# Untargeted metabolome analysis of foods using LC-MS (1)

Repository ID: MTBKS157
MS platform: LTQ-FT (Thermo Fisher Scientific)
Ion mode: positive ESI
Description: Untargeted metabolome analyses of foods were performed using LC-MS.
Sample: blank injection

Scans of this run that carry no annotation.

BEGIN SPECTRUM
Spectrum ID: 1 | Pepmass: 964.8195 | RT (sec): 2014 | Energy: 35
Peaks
332.8084(100)
END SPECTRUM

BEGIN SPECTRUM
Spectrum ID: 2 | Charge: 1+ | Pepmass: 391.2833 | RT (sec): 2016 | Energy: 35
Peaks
148.8595(100)
150.1572(9)
166.8950(57)
168.0474(10)
260.3222(9)
261.1480(7)
261.7915(15)
279.2164(54)
279.9438(51)
308.9551(6)
332.1743(19)
337.2702(6)
346.9843(34)
374.1920(17)
END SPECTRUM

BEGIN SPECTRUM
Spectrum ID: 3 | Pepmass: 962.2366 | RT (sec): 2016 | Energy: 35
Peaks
410.3060(9)
824.4134(51)
898.9213(42)
926.5663(100)
940.0510(50)
END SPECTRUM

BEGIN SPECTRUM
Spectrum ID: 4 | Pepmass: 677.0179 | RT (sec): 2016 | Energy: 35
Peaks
350.2822(37)
484.2803(61)
528.8292(83)
612.4790(99)
620.3067(100)
633.4830(17)
636.1082(70)
654.8845(69)
658.8453(86)
659.9376(27)
END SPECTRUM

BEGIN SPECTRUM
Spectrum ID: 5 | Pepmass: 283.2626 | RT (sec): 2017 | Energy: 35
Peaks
94.9966(10)
109.0852(4)
133.0131(12)
135.0054(6)
149.1319(8)
177.0281(24)
190.9173(7)
195.0453(12)
213.0733(11)
215.1965(5)
221.2402(6)
223.8025(5)
239.2170(8)
241.1248(14)
241.9861(8)
244.9888(4)
247.2516(39)
265.1771(100)
END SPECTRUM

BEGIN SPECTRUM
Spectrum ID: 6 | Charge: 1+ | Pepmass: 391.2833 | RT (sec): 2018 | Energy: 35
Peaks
149.0483(100)
150.0109(64)
166.9313(91)
167.8905(18)
241.1576(2)
278.8466(29)
280.0390(88)
308.2662(4)
345.8470(8)
351.2014(19)
357.4395(8)
375.1295(59)
END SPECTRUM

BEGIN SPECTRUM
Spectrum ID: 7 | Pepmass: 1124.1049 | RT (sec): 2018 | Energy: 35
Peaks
739.4766(100)
754.4342(35)
END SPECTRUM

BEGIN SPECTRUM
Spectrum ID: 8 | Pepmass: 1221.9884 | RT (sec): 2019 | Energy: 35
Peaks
642.9215(7)
666.0799(2)
746.2477(11)
777.9006(3)
866.1897(13)
879.1783(12)
890.1807(12)
978.1207(28)
979.1179(8)
990.0090(81)
991.2573(17)
1090.1656(100)
1091.0868(48)
1167.4912(6)
END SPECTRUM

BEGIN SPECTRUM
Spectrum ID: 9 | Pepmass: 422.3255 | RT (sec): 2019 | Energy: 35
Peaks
132.9719(5)
198.7892(5)
222.9371(3)
294.3153(7)
326.0546(6)
347.8358(6)
359.0015(4)
377.1991(13)
381.0707(4)
391.1959(100)
391.9203(6)
405.0471(64)
END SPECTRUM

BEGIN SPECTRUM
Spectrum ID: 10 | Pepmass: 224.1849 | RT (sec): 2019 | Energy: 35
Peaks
164.0328(3)
168.0799(4)
175.1519(3)
179.8901(4)
182.9054(100)
200.9171(6)
207.1855(93)
END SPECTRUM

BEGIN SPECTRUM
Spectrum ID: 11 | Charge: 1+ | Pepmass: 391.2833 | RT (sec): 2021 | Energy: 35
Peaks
149.0215(100)
149.9965(83)
166.9749(14)
167.9445(39)
206.9994(8)
218.1353(3)
259.8408(11)
268.3340(2)
278.9634(59)
279.9499(67)
298.1730(2)
316.2310(7)
333.1020(4)
342.8107(4)
350.7203(5)
374.2494(28)
375.2448(5)
END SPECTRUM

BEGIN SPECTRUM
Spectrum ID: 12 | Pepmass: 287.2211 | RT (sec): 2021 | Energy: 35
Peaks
166.9171(10)
183.0086(37)
224.7849(33)
245.9622(42)
247.0010(22)
269.2725(100)
END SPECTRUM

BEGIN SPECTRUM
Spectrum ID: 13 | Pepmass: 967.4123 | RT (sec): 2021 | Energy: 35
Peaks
320.1728(100)
427.0324(51)
837.1133(71)
949.0484(44)
END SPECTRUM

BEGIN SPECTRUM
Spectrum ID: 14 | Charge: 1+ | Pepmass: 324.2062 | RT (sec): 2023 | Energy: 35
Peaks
212.1348(2)
268.2368(100)
END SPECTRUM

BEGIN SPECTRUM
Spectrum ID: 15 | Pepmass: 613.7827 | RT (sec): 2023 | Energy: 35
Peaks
536.9082(64)
577.0375(62)
593.9460(100)
595.2762(38)
END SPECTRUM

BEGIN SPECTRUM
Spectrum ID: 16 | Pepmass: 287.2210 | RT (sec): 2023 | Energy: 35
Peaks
144.9165(4)
153.9364(8)
161.0694(6)
174.8791(16)
182.7899(22)
185.1237(9)
197.9259(14)
198.9836(11)
223.0852(4)
225.0930(35)
240.9177(14)
245.8132(32)
259.0742(12)
263.9796(10)
269.1560(100)
END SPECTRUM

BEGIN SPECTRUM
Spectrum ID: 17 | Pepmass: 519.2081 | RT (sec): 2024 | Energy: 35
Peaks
209.2408(25)
309.3040(19)
364.3685(62)
371.1049(70)
445.3308(36)
464.2435(19)
472.7766(41)
479.9135(100)
501.2841(72)
END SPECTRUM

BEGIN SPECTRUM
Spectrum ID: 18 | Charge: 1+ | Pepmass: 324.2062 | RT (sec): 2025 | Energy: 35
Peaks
212.1775(3)
268.1509(100)
END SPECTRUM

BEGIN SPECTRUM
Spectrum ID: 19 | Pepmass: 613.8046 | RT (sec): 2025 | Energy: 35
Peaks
175.0681(49)
359.1596(54)
379.3088(100)
381.0021(28)
473.3587(29)
485.4156(37)
518.9119(46)
548.3885(21)
568.7200(63)
595.5451(52)
END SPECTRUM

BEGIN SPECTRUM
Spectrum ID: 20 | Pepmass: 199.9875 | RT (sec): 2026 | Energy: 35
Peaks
159.0042(100)
182.2106(2)
191.1811(2)
END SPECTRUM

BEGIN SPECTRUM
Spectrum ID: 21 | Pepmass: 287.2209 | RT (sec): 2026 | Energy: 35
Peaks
198.9281(91)
210.9590(100)
222.8784(19)
225.0021(52)
231.2880(14)
259.0184(16)
269.0591(88)
271.1837(22)
END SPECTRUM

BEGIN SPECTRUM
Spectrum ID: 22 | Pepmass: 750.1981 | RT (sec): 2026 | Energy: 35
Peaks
400.4761(15)
486.7465(9)
641.2990(34)
704.7729(19)
708.1335(10)
711.1028(55)
720.0900(15)
737.7000(100)
END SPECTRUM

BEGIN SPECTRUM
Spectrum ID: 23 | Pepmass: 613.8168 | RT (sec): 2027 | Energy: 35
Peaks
264.1889(69)
285.1750(42)
309.3186(27)
415.3776(37)
417.3694(11)
466.8341(49)
477.9840(75)
516.9998(37)
557.9376(10)
569.3635(88)
578.1260(21)
585.7867(17)
594.8883(100)
604.3322(85)
END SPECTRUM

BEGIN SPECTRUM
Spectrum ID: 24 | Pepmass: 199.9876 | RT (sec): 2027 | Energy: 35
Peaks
158.9391(100)
182.1816(4)
END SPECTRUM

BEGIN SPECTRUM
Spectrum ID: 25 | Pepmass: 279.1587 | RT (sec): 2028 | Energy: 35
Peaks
98.9414(4)
130.9199(3)
148.8482(8)
153.0382(2)
154.9593(2)
166.9651(16)
204.8230(100)
219.2759(3)
223.0786(5)
238.0988(3)
248.2934(7)
261.3005(16)
END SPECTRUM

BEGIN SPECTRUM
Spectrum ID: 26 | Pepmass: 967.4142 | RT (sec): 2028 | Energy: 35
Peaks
402.3907(100)
442.0453(68)
800.6268(38)
839.3300(57)
877.3698(83)
894.1788(34)
924.3436(49)
950.1277(58)
END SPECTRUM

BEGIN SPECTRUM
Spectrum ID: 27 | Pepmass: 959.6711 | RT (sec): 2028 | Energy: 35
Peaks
698.1784(70)
941.9446(100)
END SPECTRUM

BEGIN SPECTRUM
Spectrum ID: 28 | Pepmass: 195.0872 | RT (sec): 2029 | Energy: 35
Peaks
89.0095(7)
132.8973(13)
135.0390(2)
137.9852(100)
153.9278(5)
177.0989(20)
END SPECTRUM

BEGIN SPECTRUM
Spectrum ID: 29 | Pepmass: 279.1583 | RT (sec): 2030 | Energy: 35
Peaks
80.9175(9)
108.9996(3)
120.9349(20)
131.0274(16)
145.0188(7)
149.0106(100)
155.1288(6)
166.9079(64)
211.2238(3)
220.8917(4)
233.0009(65)
235.0333(12)
237.2579(7)
238.1890(5)
251.0765(23)
251.9713(24)
261.1324(51)
271.1063(10)
END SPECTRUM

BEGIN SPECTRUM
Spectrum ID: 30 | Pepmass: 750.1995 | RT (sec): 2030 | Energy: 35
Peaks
383.6560(15)
484.1821(11)
515.5931(100)
616.2784(62)
704.0712(28)
722.5352(77)
END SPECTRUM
